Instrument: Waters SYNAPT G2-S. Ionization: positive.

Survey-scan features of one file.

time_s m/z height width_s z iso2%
425 352.217 1.1e3 52 - -
426 735.556 5.0e3 5 - -
426 250.175 5.0e3 4 - -
426 339.333 4.3e3 68 1 -
426 715.512 2.9e3 15 - -
426 759.533 1.8e3 12 - -
426 792.557 1.6e3 15 - -
426 196.922 1.4e3 15 - -
426 141.982 1.4e3 61 - -
426 188.946 1.3e3 98 - -
427 782.808 7.7e3 5 2 -
427 783.560 5.4e3 6 - -
427 428.306 2.8e3 4 - -
427 123.113 1.9e3 31 - -
427 125.982 1.6e3 13 - -
427 161.135 1.5e3 7 - -
427 398.250 1.2e3 11 - -
428 769.012 1.1e4 6 - -
428 615.399 1.0e4 5 - -
428 615.198 7.7e3 5 - -
428 612.203 7.3e3 6 - -
428 765.017 7.0e3 6 - -
428 765.267 7.0e3 5 - -
428 612.403 6.9e3 6 - -
428 768.510 6.9e3 5 - -
428 612.002 6.2e3 6 - -
428 933.343 5.3e3 6 3 -
428 295.227 4.1e3 49 - -
428 616.000 3.8e3 4 - -
428 761.274 3.7e3 5 - -
428 257.170 3.2e3 45 - -
428 909.994 2.5e3 5 3 -
428 310.195 2.2e3 39 - -
428 612.803 2.1e3 6 - -
428 309.973 1.4e3 121 - -
428 664.614 1.2e3 12 - -
430 615.600 8.0e3 4 - -
430 334.201 7.4e3 86 - -
430 352.240 5.3e3 39 1 -
430 547.431 5.0e3 5 - -
430 612.605 4.2e3 4 - -
430 585.398 4.1e3 5 - -
430 311.202 4.1e3 56 1 -
430 722.507 3.2e3 4 2 -
430 782.245 3.1e3 4 - -
430 962.363 2.7e3 4 - -
430 344.288 2.5e3 5 - -
430 1024.701 2.0e3 5 3 -
430 778.555 1.9e3 5 - -
430 720.905 1.7e3 8 - -
430 250.922 1.1e3 14 - -
431 722.259 6.2e3 6 - -
431 369.247 4.5e3 45 1 -
431 661.599 3.6e3 17 - -
431 726.764 2.4e3 6 - -
431 750.206 2.1e3 13 - -
431 715.685 1.8e3 10 - -
431 744.509 1.6e3 5 - -
431 647.616 1.6e3 6 - -
431 744.256 1.4e3 8 - -
431 700.745 1.2e3 5 - -
431 181.166 1.1e3 8 - -
432 704.748 1.0e4 6 2 -
432 939.683 3.2e3 4 - -
432 727.014 2.3e3 5 - -
432 866.047 1.9e3 4 - -
432 482.328 1.5e3 5 - -
433 140.067 7.9e3 109 - -
433 616.201 7.0e3 4 - -
433 475.405 4.8e3 4 - -
433 721.864 3.9e3 10 2 -
433 721.696 3.4e3 8 3 -
433 453.416 3.0e3 4 - -
433 194.126 2.8e3 25 - -
433 115.958 2.3e3 116 - -
433 328.210 2.1e3 37 - -
433 940.016 1.9e3 4 - -
433 327.268 1.6e3 19 - -
434 213.057 9.9e3 4 - -
434 270.068 7.4e3 4 - -
434 184.025 6.2e3 4 - -
434 854.602 5.5e3 8 - -
434 269.162 4.7e3 35 - -
434 313.310 4.1e3 75 - -
434 280.125 3.7e3 258 - -
434 712.154 3.6e3 6 2 -
434 197.088 3.4e3 4 - -
434 301.109 3.3e3 96 - -
434 141.970 3.2e3 4 - -
434 139.986 3.1e3 162 - -
434 854.998 2.6e3 5 - -
434 750.369 2.2e3 10 3 -
434 356.345 2.1e3 17 - -
434 184.892 1.9e3 42 - -
434 380.339 1.7e3 33 - -
435 182.197 1.1e4 7 - -
435 397.177 8.0e3 6 - -
435 705.749 4.3e3 12 - -
435 705.617 4.3e3 7 - -
435 854.797 4.2e3 6 - -
